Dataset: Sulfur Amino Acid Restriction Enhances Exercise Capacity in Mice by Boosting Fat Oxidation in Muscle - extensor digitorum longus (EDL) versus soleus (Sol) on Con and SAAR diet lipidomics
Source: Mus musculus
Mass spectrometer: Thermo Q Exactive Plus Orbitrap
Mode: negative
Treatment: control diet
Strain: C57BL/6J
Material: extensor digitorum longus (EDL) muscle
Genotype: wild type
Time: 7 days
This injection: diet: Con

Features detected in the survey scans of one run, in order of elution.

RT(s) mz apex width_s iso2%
400 755.370 7.9e5 11 -
400 511.232 7.5e5 28 -
400 501.271 5.8e5 32 -
400 663.323 5.1e5 31 -
400 457.245 5.1e5 33 -
400 739.375 5.0e5 24 -
400 735.381 4.4e5 26 -
400 525.212 4.1e5 13 -
400 573.291 3.6e5 31 -
400 679.318 3.5e5 32 -
400 809.418 3.3e5 33 -
400 885.471 3.0e5 15 -
400 577.322 2.8e5 15 -
400 425.255 2.8e5 42 -
400 631.334 2.7e5 33 -
400 439.234 2.6e5 35 -
400 497.275 2.5e5 25 -
400 749.397 2.5e5 24 -
402 789.368 6.8e5 15 39
402 677.340 4.8e5 29 -
402 612.288 4.7e5 29 -
402 811.434 4.7e5 24 -
402 476.259 3.7e5 31 -
402 691.355 3.7e5 26 -
402 605.281 3.6e5 33 -
402 647.365 3.6e5 20 -
402 773.372 3.3e5 25 -
402 707.350 3.3e5 32 -
402 811.396 3.3e5 17 -
402 668.315 3.2e5 38 -
402 573.328 3.1e5 42 -
402 513.230 3.0e5 28 -
402 753.353 3.0e5 17 -
402 771.360 2.9e5 25 -
402 765.391 2.9e5 28 -
402 829.403 2.8e5 17 -
402 713.317 2.8e5 15 -
402 723.380 2.8e5 32 -
403 453.190 7.7e5 21 -
403 589.323 6.6e5 24 -
403 311.187 6.3e5 36 -
403 509.216 5.7e5 17 -
403 381.228 5.3e5 31 -
403 647.329 5.3e5 24 -
403 758.346 5.0e5 14 -
403 591.338 4.4e5 29 -
403 538.252 3.7e5 31 -
403 559.312 3.7e5 35 -
403 363.182 3.4e5 42 -
403 665.375 3.0e5 31 -
403 515.249 2.8e5 33 -
403 601.321 2.8e5 17 -
403 309.135 2.7e5 14 -
403 705.371 2.6e5 29 -
403 536.235 2.5e5 10 -
403 652.324 2.5e5 46 -
403 487.292 2.0e5 25 -
404 625.302 5.1e5 19 -
404 622.317 4.6e5 32 -
404 721.365 4.2e5 31 -
404 219.176 4.2e5 11 -
404 499.292 3.8e5 36 -
404 795.402 3.3e5 29 -
404 483.296 2.8e5 42 -
404 453.286 2.7e5 39 -
404 557.297 2.6e5 26 -
404 224.166 2.4e5 8 -
404 726.357 2.3e5 14 -
404 957.491 2.3e5 18 -
404 615.338 1.8e5 28 -
406 323.187 7.1e5 21 -
406 295.192 5.8e5 25 -
406 371.244 5.1e5 36 -
406 626.267 4.6e5 18 -
406 427.270 4.2e5 47 -
406 349.130 3.3e5 13 -
406 742.351 3.0e5 21 -
406 716.335 2.9e5 39 -
406 471.297 2.9e5 39 -
406 234.976 2.1e5 17 -
406 845.395 2.1e5 20 -
406 459.297 1.6e5 29 -
407 315.218 6.7e5 20 -
407 329.140 6.3e5 10 -
407 684.309 5.3e5 25 -
407 385.260 5.3e5 39 -
407 347.144 2.9e5 6 -
407 497.312 2.5e5 43 -
409 237.150 3.3e5 54 -
409 659.287 2.8e5 10 -
409 883.455 2.7e5 22 -
409 527.323 1.8e5 39 -
410 277.181 8.3e5 11 -
410 249.186 5.0e5 10 -
410 485.313 2.8e5 43 -
410 391.175 2.6e5 7 -
410 365.234 2.6e5 39 -
411 375.181 6.6e5 18 -
411 719.348 3.6e5 35 -
411 224.028 2.6e5 14 -
411 279.124 1.8e5 17 -
411 373.260 1.4e5 25 -
413 221.118 5.0e5 10 -
413 439.270 3.7e5 25 -
413 233.118 3.6e5 10 -
413 361.166 3.1e5 20 -
413 231.176 2.8e5 10 -
413 445.282 1.3e5 17 -
414 401.302 6.3e5 8 -
414 247.170 4.3e5 40 -
414 315.161 3.6e5 18 -
414 377.125 1.5e5 6 -
414 355.192 1.2e5 7 -
416 353.234 7.0e5 29 -
416 363.146 2.1e5 8 -
416 261.150 1.9e5 35 -
417 367.249 5.8e5 28 -
417 335.187 5.3e5 47 -
417 247.134 3.0e5 11 -
417 343.192 1.6e5 14 -
417 267.124 1.4e5 20 -
417 501.206 1.3e5 15 -
418 467.302 1.8e5 60 -
418 511.328 1.8e5 49 -
418 775.374 1.6e5 17 -
420 225.186 6.3e5 18 -
420 399.275 5.2e5 43 -
420 308.159 1.6e5 10 -
421 347.187 7.1e5 50 -
421 441.286 5.4e5 35 -
421 321.132 4.7e5 10 -
421 265.285 1.3e5 7 -
421 361.179 1.1e5 11 -
423 495.260 1.8e5 13 -
423 414.295 1.3e5 7 -
423 454.018 1.2e5 7 -
423 796.404 9.6e4 7 -
423 585.365 8.7e4 35 -
424 395.208 2.9e5 15 -
424 543.354 1.5e5 48 -
424 515.359 8.9e4 50 -
425 425.291 3.3e5 60 -
425 381.265 3.3e5 92 -
425 535.343 3.1e5 25 -
425 411.276 2.7e5 48 -
425 261.113 2.5e5 14 -
425 287.129 2.1e5 8 -
425 423.275 1.8e5 53 -
425 339.145 1.7e5 28 -
425 387.276 1.6e5 29 -
425 437.291 1.2e5 56 -
425 777.392 1.0e5 11 -
425 559.350 9.5e4 8 -
427 207.103 8.4e5 13 -
427 243.197 6.2e5 22 -
427 500.058 3.7e5 13 -
427 283.138 2.6e5 14 -
427 629.408 1.7e5 6 -
427 835.431 1.3e5 15 -
427 594.277 9.0e4 8 -
428 417.226 7.4e5 13 -
428 220.147 5.8e5 18 -
428 397.260 5.2e5 46 -
428 431.221 3.9e5 8 -
428 265.289 3.8e5 6 -
428 329.153 3.1e5 17 -
428 389.161 2.7e5 11 -
428 331.249 2.4e5 18 -
428 207.175 2.4e5 7 -
428 215.129 2.1e5 13 -
428 317.176 2.0e5 50 -
428 671.455 1.8e5 6 -
428 535.311 1.8e5 20 -
428 713.316 1.2e5 11 -
428 585.288 1.1e5 8 -
428 509.312 1.0e5 18 -
428 561.327 1.0e5 10 -
428 703.390 9.0e4 17 -
430 401.302 7.9e5 8 -
430 235.170 4.1e5 18 -
430 309.154 3.5e5 13 -
430 250.121 3.2e5 10 -
430 457.200 3.2e5 8 -
430 211.053 2.1e5 7 -
430 254.119 2.1e5 7 -
430 429.286 2.0e5 50 -
430 343.155 1.7e5 22 -
430 377.086 1.5e5 107 -
430 559.332 1.5e5 6 -
430 343.260 1.3e5 6 -
430 539.359 1.3e5 62 -
430 361.203 1.3e5 34 -
430 405.241 1.1e5 7 -
430 456.305 1.1e5 14 -
431 291.160 6.8e5 15 -
431 329.234 6.2e5 39 -
431 319.192 5.9e5 18 -
431 337.202 5.8e5 20 -
431 235.134 4.3e5 31 -
431 347.151 3.4e5 14 -
